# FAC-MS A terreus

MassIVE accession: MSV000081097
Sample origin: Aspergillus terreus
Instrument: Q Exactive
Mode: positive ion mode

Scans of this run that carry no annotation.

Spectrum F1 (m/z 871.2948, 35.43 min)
180.066 <100>
181.069 <4>
210.076 <6>
212.092 <17>
225.066 <82>
226.070 <5>

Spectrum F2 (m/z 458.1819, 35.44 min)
161.096 <15>
173.096 <78>
179.107 <18>
191.107 <100>
203.034 <46>
275.070 <17>
281.081 <12>
293.081 <27>
309.076 <28>
317.117 <21>
319.133 <14>
329.117 <43>
335.127 <31>
345.112 <29>
347.127 <31>
353.138 <29>
363.123 <54>
391.118 <18>

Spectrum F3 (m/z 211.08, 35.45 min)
95.050 <7>
167.058 <8>
180.066 <100>
195.053 <10>
211.080 <17>

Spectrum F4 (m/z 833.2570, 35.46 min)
180.066 <3>
196.061 <55>
210.076 <4>
214.071 <19>
225.066 <100>
226.070 <5>
228.087 <11>
382.119 <4>

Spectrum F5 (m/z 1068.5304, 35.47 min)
210.076 <100>
211.080 <5>
225.066 <32>
242.103 <10>

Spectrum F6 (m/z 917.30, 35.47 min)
180.066 <100>
181.069 <10>
196.061 <4>
210.076 <31>
212.092 <19>
225.066 <87>
226.069 <12>

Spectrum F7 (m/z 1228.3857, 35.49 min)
210.076 <100>
211.080 <5>
225.066 <31>
242.102 <14>

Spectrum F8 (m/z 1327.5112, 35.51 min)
210.076 <100>
211.080 <5>
225.066 <31>
242.102 <15>

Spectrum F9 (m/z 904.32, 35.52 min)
180.066 <65>
181.069 <27>
182.070 <5>
210.076 <100>
211.080 <41>
212.081 <11>
212.092 <11>
213.095 <5>
225.066 <68>
226.069 <37>
227.072 <9>
242.102 <8>
243.106 <4>

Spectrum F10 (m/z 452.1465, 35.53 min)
196.061 <43>
214.071 <12>
225.066 <100>
226.070 <6>

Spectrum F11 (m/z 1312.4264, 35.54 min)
210.076 <100>
211.080 <4>
225.066 <31>
242.102 <14>

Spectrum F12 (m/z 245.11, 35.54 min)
210.076 <16>
211.080 <18>
212.081 <100>
213.084 <24>

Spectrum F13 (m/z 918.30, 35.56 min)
180.066 <100>
181.069 <25>
184.074 <3>
196.061 <10>
210.076 <73>
211.080 <9>
212.092 <22>
213.095 <7>
214.071 <4>
225.066 <93>
226.070 <30>
242.102 <6>

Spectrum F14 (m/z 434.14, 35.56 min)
78.035 <8>
96.045 <7>
106.029 <100>
107.033 <4>
120.045 <41>
416.125 <14>
434.135 <7>

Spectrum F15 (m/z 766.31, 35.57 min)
105.034 <8>
200.107 <3>
210.076 <100>
211.080 <5>
225.066 <34>
242.103 <10>
249.066 <7>
250.070 <3>
366.124 <10>
367.127 <4>
382.119 <3>
383.122 <5>
384.125 <3>

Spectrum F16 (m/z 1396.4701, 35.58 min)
210.076 <100>
211.080 <5>
225.066 <32>
242.102 <15>

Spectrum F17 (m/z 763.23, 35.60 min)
105.034 <67>
134.060 <16>
210.076 <8>
225.066 <4>
242.102 <4>
249.066 <60>
250.069 <4>
338.129 <5>
364.108 <8>
382.118 <100>
383.122 <11>

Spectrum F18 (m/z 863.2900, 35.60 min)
86.097 <4>
105.034 <19>
120.045 <4>
132.081 <3>
134.060 <3>
157.134 <3>
160.076 <10>
191.082 <9>
210.076 <100>
211.080 <12>
225.066 <34>
226.070 <6>
242.103 <8>
249.066 <14>
262.119 <4>
279.113 <11>
382.119 <26>
383.122 <9>

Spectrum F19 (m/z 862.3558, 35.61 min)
105.034 <12>
160.076 <7>
191.082 <5>
210.076 <100>
211.080 <5>
225.066 <33>
242.102 <10>
249.066 <10>
279.113 <7>
382.118 <21>

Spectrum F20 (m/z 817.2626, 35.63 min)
180.066 <100>
181.069 <4>
212.092 <27>
225.066 <59>
226.070 <4>

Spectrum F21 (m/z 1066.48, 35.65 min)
210.076 <100>
211.080 <3>
225.066 <31>
242.102 <10>

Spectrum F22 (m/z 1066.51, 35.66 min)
210.076 <100>
211.080 <4>
225.066 <31>
242.102 <10>

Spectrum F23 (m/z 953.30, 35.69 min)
210.076 <32>
211.080 <5>
225.066 <11>
242.102 <4>
470.133 <5>
488.143 <100>
489.147 <10>

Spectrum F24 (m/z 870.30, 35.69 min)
180.066 <23>
210.076 <100>
211.080 <9>
212.092 <6>
225.066 <45>
226.070 <3>
242.103 <12>

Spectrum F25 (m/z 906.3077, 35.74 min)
210.076 <100>
211.080 <4>
225.066 <37>
242.102 <11>

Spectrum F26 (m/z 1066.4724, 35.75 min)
210.076 <100>
211.080 <12>
225.066 <31>
226.070 <5>
242.102 <10>

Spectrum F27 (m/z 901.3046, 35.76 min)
180.066 <73>
210.076 <100>
211.080 <4>
212.092 <21>
225.066 <66>
226.069 <3>
242.102 <26>

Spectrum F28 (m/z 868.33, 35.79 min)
210.076 <100>
211.080 <6>
225.066 <35>
242.102 <10>

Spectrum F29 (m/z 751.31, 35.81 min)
210.076 <100>
211.080 <5>
225.066 <34>
242.103 <10>

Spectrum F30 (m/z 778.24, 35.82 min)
105.034 <21>
210.076 <100>
211.080 <5>
225.066 <38>
233.071 <10>
242.103 <9>
249.066 <11>
276.077 <9>
382.119 <15>
